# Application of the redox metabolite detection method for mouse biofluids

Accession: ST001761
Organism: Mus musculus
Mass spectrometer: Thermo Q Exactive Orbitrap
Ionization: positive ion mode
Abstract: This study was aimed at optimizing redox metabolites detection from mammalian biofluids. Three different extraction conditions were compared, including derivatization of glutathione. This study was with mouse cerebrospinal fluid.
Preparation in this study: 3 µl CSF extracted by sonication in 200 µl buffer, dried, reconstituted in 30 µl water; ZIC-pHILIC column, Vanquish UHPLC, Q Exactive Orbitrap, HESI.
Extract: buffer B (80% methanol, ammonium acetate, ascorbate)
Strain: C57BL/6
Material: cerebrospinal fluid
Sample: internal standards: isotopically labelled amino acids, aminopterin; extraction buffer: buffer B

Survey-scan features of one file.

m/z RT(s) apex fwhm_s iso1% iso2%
128.953 612 6.3e5 71 - -
123.040 614 3.0e5 527 - -
164.067 614 1.6e5 336 - -
365.105 616 2.8e5 28 - -
232.129 616 1.2e5 15 - -
213.048 616 9.6e4 20 - -
202.922 618 1.2e5 44 - -
114.091 620 5.3e5 22 - -
186.944 620 9.7e4 66 - -
139.018 623 1.4e5 46 - -
141.051 623 1.1e5 506 - -
74.096 625 6.6e6 9 - -
249.045 625 3.7e5 15 - -
135.102 627 3.7e5 15 - -
244.964 627 1.8e5 22 - -
271.027 627 1.5e5 15 - -
150.998 631 4.4e5 20 - -
222.982 631 2.5e5 22 - -
114.091 638 5.3e5 18 - -
74.096 640 5.1e6 7 - -
74.096 647 6.3e6 9 - -
233.113 647 1.5e5 15 - -
233.149 649 2.7e5 15 - -
252.992 653 8.6e5 24 7 -
181.008 653 5.1e5 35 - -
482.997 653 3.1e5 20 15 -
476.980 653 1.5e5 18 15 -
231.011 653 1.4e5 13 - -
139.018 655 1.1e5 18 - -
504.980 655 8.8e4 22 - -
74.096 660 7.1e6 11 - -
171.149 660 9.2e5 421 - -
221.998 660 1.6e5 13 - -
114.091 662 5.0e5 28 - -
74.096 664 5.4e6 7 - -
274.975 666 1.8e5 42 - -
104.107 669 1.6e6 11 - -
135.102 673 4.1e5 206 - -
139.018 675 1.3e5 26 - -
74.096 682 6.9e6 9 5 -
